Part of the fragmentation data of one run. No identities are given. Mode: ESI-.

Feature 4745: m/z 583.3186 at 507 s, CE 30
139.8021	4
447.2510	8
583.3168	100

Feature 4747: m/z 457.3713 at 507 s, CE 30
313.2539	12
367.3087	8
385.3154	100
457.3727	46

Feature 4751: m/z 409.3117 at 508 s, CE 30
409.3119	100

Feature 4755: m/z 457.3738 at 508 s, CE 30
313.2581	15
367.3029	6
385.3151	100
457.3718	35

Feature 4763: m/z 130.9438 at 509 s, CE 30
100.9337	100

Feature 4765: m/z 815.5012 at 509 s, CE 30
225.0061	3
815.5011	100

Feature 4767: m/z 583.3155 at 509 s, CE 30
363.4662	12
583.3178	100

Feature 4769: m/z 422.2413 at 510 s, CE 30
185.0211	100
186.0289	51

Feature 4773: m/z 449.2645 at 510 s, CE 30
281.2487	100

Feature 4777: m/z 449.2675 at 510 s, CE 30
281.2485	100

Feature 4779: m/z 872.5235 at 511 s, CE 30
100.9332	40
130.9437	100

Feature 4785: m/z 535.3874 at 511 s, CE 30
489.3834	100

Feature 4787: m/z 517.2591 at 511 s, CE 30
106.2790	7
159.0848	77
281.2482	100

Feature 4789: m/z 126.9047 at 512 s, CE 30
126.9044	100

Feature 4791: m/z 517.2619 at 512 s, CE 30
159.0851	39
281.2482	100

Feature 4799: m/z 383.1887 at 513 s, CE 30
116.9281	100

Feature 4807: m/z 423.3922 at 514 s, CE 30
110.9850	3
167.0116	4
255.2330	100

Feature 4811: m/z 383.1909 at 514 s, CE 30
100.9335	12
116.9283	100
339.2010	9

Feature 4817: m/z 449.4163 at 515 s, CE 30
281.2488	100
281.3492	3

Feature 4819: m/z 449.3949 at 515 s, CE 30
281.2489	100

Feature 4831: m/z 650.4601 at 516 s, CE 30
283.2653	10
366.1878	100
650.4585	71

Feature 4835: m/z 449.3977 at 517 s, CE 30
281.2488	100

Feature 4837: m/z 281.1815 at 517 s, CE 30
110.2777	100

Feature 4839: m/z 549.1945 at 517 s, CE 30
178.8836	37
193.9072	33
194.9155	27
549.1934	100

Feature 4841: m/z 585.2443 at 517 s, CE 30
281.2487	100
449.2662	29

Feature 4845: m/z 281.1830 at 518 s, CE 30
186.8114	100

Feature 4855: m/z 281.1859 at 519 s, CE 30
134.1676	100

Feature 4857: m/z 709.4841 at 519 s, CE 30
279.2334	100

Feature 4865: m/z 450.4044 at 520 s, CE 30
281.2484	23
282.2521	100
282.3518	3

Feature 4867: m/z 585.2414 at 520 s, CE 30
281.2487	100
449.2683	24

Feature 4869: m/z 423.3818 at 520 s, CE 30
167.0114	8
255.2329	100
255.3151	2

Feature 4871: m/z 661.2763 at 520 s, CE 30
129.0204	21
152.9965	81
171.0059	56
255.2322	100

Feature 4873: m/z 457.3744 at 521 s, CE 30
145.0286	12
235.8908	4
313.2569	14
385.3130	100
457.3721	26

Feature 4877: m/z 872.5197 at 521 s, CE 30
100.9332	39
130.9438	100
150.0635	3
179.2383	4

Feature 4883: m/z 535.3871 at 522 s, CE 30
443.7221	94
507.7989	100

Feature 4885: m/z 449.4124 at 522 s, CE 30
281.2488	100

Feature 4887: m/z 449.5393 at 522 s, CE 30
281.2488	100

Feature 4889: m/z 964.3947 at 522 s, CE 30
574.7852	100

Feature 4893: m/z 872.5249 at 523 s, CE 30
100.9335	48
130.9433	100
777.8807	4
844.9753	4

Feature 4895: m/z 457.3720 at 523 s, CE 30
295.2401	8
313.2572	16
367.3033	18
385.3152	100
457.3725	38

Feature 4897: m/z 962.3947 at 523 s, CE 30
100.5134	100

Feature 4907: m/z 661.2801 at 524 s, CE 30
152.9955	50
171.0059	32
255.2319	100
279.2375	9
661.2797	16

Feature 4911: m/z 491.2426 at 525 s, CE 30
167.0126	8
255.2341	100
423.2544	8

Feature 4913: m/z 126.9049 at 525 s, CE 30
126.9051	100

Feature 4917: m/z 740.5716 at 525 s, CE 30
560.5010	100

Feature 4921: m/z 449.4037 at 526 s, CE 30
281.2487	100
281.3492	2

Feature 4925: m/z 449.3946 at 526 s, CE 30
281.2488	100

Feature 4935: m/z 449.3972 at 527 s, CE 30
281.2486	100
281.3516	5

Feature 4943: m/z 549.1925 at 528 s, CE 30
193.9068	100
194.9131	66

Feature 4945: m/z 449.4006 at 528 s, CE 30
167.0115	3
185.0225	2
281.2486	100
281.3499	3

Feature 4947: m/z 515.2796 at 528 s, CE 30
167.0111	15
179.0353	29
191.0565	24
279.2339	42
347.2608	100
353.2505	24
365.2496	16
513.4284	12

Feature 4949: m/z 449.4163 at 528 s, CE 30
167.0112	2
281.2488	100

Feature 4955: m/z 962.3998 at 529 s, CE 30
411.4451	100

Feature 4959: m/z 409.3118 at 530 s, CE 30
335.2362	7
409.3111	100

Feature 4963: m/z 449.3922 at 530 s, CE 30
167.0111	4
281.2488	100
281.3533	5

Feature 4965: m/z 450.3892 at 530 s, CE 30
167.0116	5
185.0222	2
281.2488	24
282.2521	100

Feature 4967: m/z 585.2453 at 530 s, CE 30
281.2492	100
449.2697	35

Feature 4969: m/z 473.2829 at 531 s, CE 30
385.2444	4
473.2828	100

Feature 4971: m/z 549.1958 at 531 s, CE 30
193.9061	100
194.9164	86

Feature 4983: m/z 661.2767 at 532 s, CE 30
152.9949	48
171.0058	53
255.2334	100
433.2433	15
661.2803	23

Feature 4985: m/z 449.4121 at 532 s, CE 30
110.9853	3
167.0114	5
281.2487	100
281.3479	3

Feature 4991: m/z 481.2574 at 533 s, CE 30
152.9969	100

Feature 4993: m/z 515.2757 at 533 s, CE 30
179.0347	8
191.0565	17
279.2337	11
335.0795	4
347.2594	100

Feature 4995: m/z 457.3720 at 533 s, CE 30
313.2570	13
367.3058	7
385.3156	100
457.3736	28

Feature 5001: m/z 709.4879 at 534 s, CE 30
279.2325	100
280.2327	10

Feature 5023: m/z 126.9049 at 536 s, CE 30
126.9060	100

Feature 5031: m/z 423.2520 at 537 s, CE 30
255.2329	100

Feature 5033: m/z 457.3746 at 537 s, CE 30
113.0832	4
313.2539	13
367.3051	7
385.3135	100
457.3735	24

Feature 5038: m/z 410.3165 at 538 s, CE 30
336.2421	5
410.3153	100

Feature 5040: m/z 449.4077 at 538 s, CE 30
110.9847	2
167.0112	7
281.2489	100
281.3460	3

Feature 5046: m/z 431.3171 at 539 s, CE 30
117.0345	100
431.3182	74

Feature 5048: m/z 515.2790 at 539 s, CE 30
173.0471	3
179.0361	6
191.0560	4
279.2332	9
347.2600	100
353.2448	4

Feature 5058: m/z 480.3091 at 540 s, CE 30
152.9962	48
480.3084	100

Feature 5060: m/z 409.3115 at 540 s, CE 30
335.2364	4
409.3117	100

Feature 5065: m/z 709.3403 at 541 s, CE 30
192.0426	10
193.0493	26
279.2333	100
281.2448	10
347.2628	9
349.2767	27
517.2970	13
541.3132	12

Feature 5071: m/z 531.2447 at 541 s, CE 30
531.2452	100

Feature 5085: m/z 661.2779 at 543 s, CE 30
126.8735	14
152.9950	100
171.0056	79
255.2347	96
433.2397	24
661.2837	23

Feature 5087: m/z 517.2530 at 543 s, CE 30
281.2480	100
349.2810	7

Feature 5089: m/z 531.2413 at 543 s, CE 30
281.2459	26
531.2429	100

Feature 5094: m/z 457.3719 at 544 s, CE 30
290.8091	2
313.2594	16
385.3146	100
457.3725	35

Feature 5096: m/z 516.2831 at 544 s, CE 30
347.2597	28
348.2620	100
393.8621	8

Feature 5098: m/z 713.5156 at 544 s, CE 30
279.2330	100

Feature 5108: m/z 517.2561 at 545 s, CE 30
167.0120	20
281.2490	100
349.2731	34

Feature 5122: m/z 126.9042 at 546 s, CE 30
101.0197	100

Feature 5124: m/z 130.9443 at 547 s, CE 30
100.9306	100

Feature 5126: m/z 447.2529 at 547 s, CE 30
279.2339	100

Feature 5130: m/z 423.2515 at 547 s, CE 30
255.2329	100

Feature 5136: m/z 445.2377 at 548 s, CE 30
266.7313	34
277.2175	100

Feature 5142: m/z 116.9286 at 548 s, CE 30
100.9310	100

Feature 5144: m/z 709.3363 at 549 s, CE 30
192.0431	11
193.0501	14
279.2338	100
281.2450	12
349.2762	37
517.2973	12

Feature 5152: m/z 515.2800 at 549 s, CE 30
179.0359	8
191.0547	11
279.2319	10
330.1301	3
347.2602	100
353.0855	7

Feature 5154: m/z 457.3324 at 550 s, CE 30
117.0334	21
131.0184	5
295.2454	12
313.2558	16
385.3149	100
457.3325	24

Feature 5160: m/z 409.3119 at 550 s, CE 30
335.2327	4
409.3119	100

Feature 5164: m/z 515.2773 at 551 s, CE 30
191.0565	11
279.2343	10
347.2596	100

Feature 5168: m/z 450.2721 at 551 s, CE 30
282.2528	100

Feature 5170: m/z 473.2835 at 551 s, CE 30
205.1600	3
473.2841	100

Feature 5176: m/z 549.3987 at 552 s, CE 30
138.7936	100

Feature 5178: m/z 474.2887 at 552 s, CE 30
474.2872	100

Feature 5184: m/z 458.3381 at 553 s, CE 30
117.0342	100
118.0380	19
314.2570	20
386.3162	72
458.3369	93

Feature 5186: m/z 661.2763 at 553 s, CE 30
152.9951	89
171.0062	63
255.2337	100
433.2353	36
661.2742	30

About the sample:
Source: Ipomoea batatas
Mass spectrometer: Shimadzu LCMS-9030
Material: leaves
Strain: Blesbok
Method: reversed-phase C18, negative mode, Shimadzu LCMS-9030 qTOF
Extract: 80% methanol
Sample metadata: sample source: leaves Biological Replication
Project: Metabolomic profiles of sweet potato (Ipomoea batatas) cultivars: Insights into biochemical differences
